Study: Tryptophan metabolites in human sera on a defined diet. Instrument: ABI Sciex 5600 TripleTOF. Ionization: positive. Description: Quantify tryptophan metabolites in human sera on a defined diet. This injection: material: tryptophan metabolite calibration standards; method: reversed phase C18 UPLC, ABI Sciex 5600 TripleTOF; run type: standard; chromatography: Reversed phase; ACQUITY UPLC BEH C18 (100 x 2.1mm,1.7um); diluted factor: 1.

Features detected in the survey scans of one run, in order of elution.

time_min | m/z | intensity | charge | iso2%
9.93 | 144.117 | 1.4e2 | - | -
9.93 | 123.091 | 1.4e2 | - | -
9.93 | 153.071 | 1.1e2 | - | -
9.93 | 167.123 | 9.9e1 | - | -
9.93 | 209.104 | 8.8e1 | - | -
9.93 | 147.058 | 8.6e1 | - | -
9.93 | 197.935 | 8.5e1 | - | -
9.93 | 111.054 | 6.4e1 | - | -
9.93 | 193.937 | 5.7e1 | - | -
9.93 | 144.974 | 4.9e1 | - | -
9.93 | 71.995 | 3.4e1 | - | -
9.97 | 391.333 | 2.2e2 | - | -
9.97 | 353.359 | 2.1e2 | - | -
9.97 | 270.312 | 1.5e2 | - | -
9.97 | 67.033 | 1.3e2 | - | -
9.97 | 241.133 | 1.2e2 | - | -
9.97 | 167.093 | 1.2e2 | - | -
9.97 | 100.084 | 1.1e2 | - | -
9.97 | 111.974 | 8.7e1 | - | -
9.97 | 113.044 | 8.1e1 | - | -
9.97 | 111.090 | 7.8e1 | - | -
9.97 | 74.066 | 7.3e1 | - | -
9.97 | 105.964 | 7.3e1 | - | -
9.97 | 52.021 | 6.6e1 | - | -
9.97 | 100.120 | 6.0e1 | - | -
9.97 | 125.072 | 4.8e1 | - | -
10.04 | 199.117 | 1.4e2 | - | -
10.04 | 153.143 | 1.3e2 | - | -
10.04 | 141.997 | 6.8e1 | - | -
10.04 | 96.053 | 6.1e1 | - | -
10.04 | 87.051 | 5.8e1 | - | -
10.04 | 187.980 | 5.7e1 | - | -
10.04 | 128.081 | 5.4e1 | - | -
10.04 | 88.118 | 5.4e1 | - | -
10.08 | 101.949 | 1.6e2 | - | -
10.08 | 125.106 | 1.1e2 | - | -
10.08 | 137.108 | 9.0e1 | - | -
10.08 | 112.086 | 8.6e1 | - | -
10.08 | 91.019 | 6.4e1 | - | -
10.08 | 107.058 | 5.0e1 | - | -
10.12 | 75.049 | 4.5e1 | - | -
10.16 | 303.151 | 1.7e2 | - | -
10.16 | 163.129 | 6.2e1 | - | -
10.20 | 132.078 | 1.0e2 | - | -
10.27 | 213.171 | 1.3e2 | - | -
10.27 | 218.132 | 1.2e2 | - | -
10.27 | 257.167 | 1.2e2 | - | -
10.27 | 143.095 | 5.1e1 | - | -
10.27 | 237.141 | 4.7e1 | - | -
10.31 | 151.089 | 2.0e2 | - | -
10.31 | 207.159 | 1.4e2 | - | -
10.31 | 200.097 | 1.2e2 | - | -
10.31 | 107.095 | 1.2e2 | - | -
10.31 | 178.141 | 1.2e2 | - | -
10.31 | 109.073 | 9.9e1 | - | -
10.31 | 413.319 | 9.0e1 | - | -
10.31 | 223.931 | 7.1e1 | - | -
10.35 | 153.107 | 8.5e1 | - | -
10.35 | 119.097 | 7.8e1 | - | -
10.35 | 137.075 | 6.1e1 | - | -
10.35 | 82.019 | 5.6e1 | - | -
10.35 | 104.079 | 5.2e1 | - | -
10.39 | 234.009 | 2.2e2 | - | -
10.39 | 184.982 | 2.2e2 | - | -
10.39 | 199.118 | 2.0e2 | - | -
10.39 | 87.949 | 2.0e2 | - | -
10.39 | 279.192 | 1.7e2 | - | -
10.39 | 371.147 | 1.7e2 | - | -
10.39 | 135.093 | 1.6e2 | - | -
10.39 | 99.957 | 1.6e2 | - | -
10.39 | 147.128 | 1.6e2 | - | -
10.39 | 253.208 | 1.6e2 | - | -
10.39 | 186.005 | 1.5e2 | - | -
10.39 | 262.885 | 1.5e2 | - | -
10.39 | 209.174 | 1.5e2 | - | -
10.39 | 121.077 | 1.4e2 | - | -
10.39 | 177.074 | 1.4e2 | - | -
10.39 | 158.018 | 1.3e2 | - | -
10.39 | 171.166 | 1.2e2 | - | -
10.39 | 138.001 | 1.2e2 | - | -
10.39 | 115.951 | 1.2e2 | - | -
10.39 | 217.887 | 1.2e2 | - | -
10.39 | 156.906 | 1.1e2 | - | -
10.39 | 139.976 | 1.0e2 | - | -
10.39 | 152.084 | 1.0e2 | - | -
10.39 | 251.193 | 1.0e2 | - | -
10.39 | 196.934 | 9.8e1 | - | -
10.39 | 219.922 | 9.7e1 | - | -
10.39 | 239.263 | 9.4e1 | - | -
10.39 | 133.113 | 8.6e1 | - | -
10.39 | 148.951 | 8.0e1 | - | -
10.39 | 198.098 | 7.9e1 | - | -
10.39 | 115.106 | 7.0e1 | - | -
10.39 | 150.042 | 6.3e1 | - | -
10.39 | 111.126 | 5.9e1 | - | -
10.43 | 214.203 | 2.1e2 | - | -
10.43 | 220.206 | 2.1e2 | - | -
10.43 | 162.014 | 1.5e2 | - | -
10.43 | 313.179 | 1.3e2 | - | -
10.43 | 270.312 | 1.3e2 | - | -
10.43 | 265.172 | 1.2e2 | - | -
10.43 | 197.174 | 1.2e2 | - | -
10.43 | 209.138 | 1.0e2 | - | -
10.43 | 195.143 | 8.6e1 | - | -
10.43 | 225.174 | 8.0e1 | - | -
10.43 | 271.295 | 8.0e1 | - | -
10.43 | 355.157 | 7.9e1 | - | -
10.43 | 253.133 | 7.1e1 | - | -
10.47 | 163.128 | 2.0e2 | - | -
10.47 | 251.158 | 1.9e2 | - | -
10.47 | 189.082 | 1.3e2 | - | -
10.47 | 246.891 | 1.2e2 | - | -
10.47 | 127.052 | 1.2e2 | - | -
10.47 | 181.104 | 1.2e2 | - | -
10.47 | 235.122 | 9.7e1 | - | -
10.47 | 211.118 | 9.0e1 | - | -
10.47 | 143.120 | 8.5e1 | - | -
10.47 | 98.992 | 7.5e1 | - | -
10.47 | 135.938 | 6.3e1 | - | -
10.47 | 155.987 | 6.2e1 | - | -
10.47 | 138.141 | 5.8e1 | - | -
10.50 | 260.915 | 1.4e2 | - | -
10.50 | 267.152 | 5.2e1 | - | -
10.54 | 393.346 | 1.9e2 | - | -
10.54 | 221.138 | 1.8e2 | - | -
10.54 | 235.196 | 1.8e2 | - | -
10.54 | 163.092 | 1.5e2 | - | -
10.54 | 203.075 | 1.5e2 | - | -
10.54 | 144.997 | 1.4e2 | - | -
10.54 | 151.127 | 1.3e2 | - | -
10.54 | 129.080 | 1.3e2 | - | -
10.54 | 235.155 | 1.3e2 | - | -
10.54 | 171.015 | 1.2e2 | - | -
10.54 | 133.040 | 1.2e2 | - | -
10.54 | 223.124 | 1.2e2 | - | -
10.54 | 201.097 | 1.1e2 | - | -
10.54 | 193.104 | 1.1e2 | - | -
10.54 | 188.075 | 1.1e2 | - | -
10.54 | 195.196 | 1.0e2 | - | -
10.54 | 119.968 | 1.0e2 | - | -
10.54 | 143.950 | 1.0e2 | - | -
10.54 | 201.030 | 1.0e2 | - | -
10.54 | 197.936 | 1.0e2 | - | -
10.54 | 223.194 | 9.9e1 | - | -
10.54 | 181.952 | 8.6e1 | - | -
10.54 | 247.920 | 7.8e1 | - | -
10.54 | 127.088 | 7.8e1 | - | -
10.54 | 327.120 | 7.0e1 | - | -
10.54 | 193.180 | 6.1e1 | - | -
10.54 | 217.027 | 6.1e1 | - | -
10.62 | 185.006 | 9.3e1 | - | -
10.62 | 134.083 | 7.0e1 | - | -
10.66 | 171.116 | 1.2e2 | - | -
10.66 | 52.021 | 6.0e1 | - | -
10.66 | 88.082 | 5.8e1 | - | -
10.70 | 295.189 | 1.4e2 | - | -
10.70 | 392.336 | 8.9e1 | - | -
10.70 | 72.085 | 5.8e1 | - | -
10.73 | 153.070 | 9.7e1 | - | -
10.73 | 111.973 | 8.1e1 | - | -
10.73 | 237.136 | 7.5e1 | - | -
10.73 | 102.136 | 5.6e1 | - | -
10.73 | 156.058 | 4.7e1 | - | -
10.81 | 146.075 | 2.0e2 | - | -
10.81 | 137.110 | 7.0e1 | - | -
10.85 | 185.114 | 1.8e2 | - | -
10.85 | 118.948 | 9.0e1 | - | -
10.85 | 241.914 | 8.0e1 | - | -
10.85 | 215.914 | 7.6e1 | - | -
10.85 | 196.934 | 7.2e1 | - | -
10.85 | 211.157 | 6.0e1 | - | -
10.89 | 85.001 | 1.4e2 | - | -
10.89 | 59.052 | 1.2e2 | - | -
10.89 | 91.020 | 6.2e1 | - | -
10.93 | 140.002 | 2.3e2 | - | -
10.93 | 291.190 | 2.2e2 | - | -
10.93 | 140.107 | 2.2e2 | - | -
10.93 | 174.098 | 2.2e2 | - | -
10.93 | 153.142 | 2.2e2 | - | -
10.93 | 91.061 | 2.1e2 | - | -
10.93 | 100.942 | 2.1e2 | - | -
10.93 | 110.019 | 2.1e2 | - | -
10.93 | 245.915 | 2.0e2 | - | -
10.93 | 133.942 | 2.0e2 | - | -
10.93 | 84.952 | 2.0e2 | - | -
10.93 | 235.200 | 2.0e2 | - | -
10.93 | 123.092 | 1.9e2 | - | -
10.93 | 111.053 | 1.8e2 | - | -
10.93 | 104.965 | 1.8e2 | - | -
10.93 | 165.107 | 1.7e2 | - | -
10.93 | 90.954 | 1.5e2 | - | -
10.93 | 277.173 | 1.4e2 | - | -
10.93 | 116.982 | 1.4e2 | - | -
10.93 | 261.177 | 1.4e2 | - | -
10.93 | 105.043 | 1.3e2 | - | -
10.93 | 225.937 | 1.3e2 | - | -
10.93 | 138.142 | 1.3e2 | - | -
10.93 | 95.094 | 1.3e2 | - | -
10.93 | 355.112 | 1.2e2 | - | -
10.93 | 172.116 | 1.1e2 | - | -
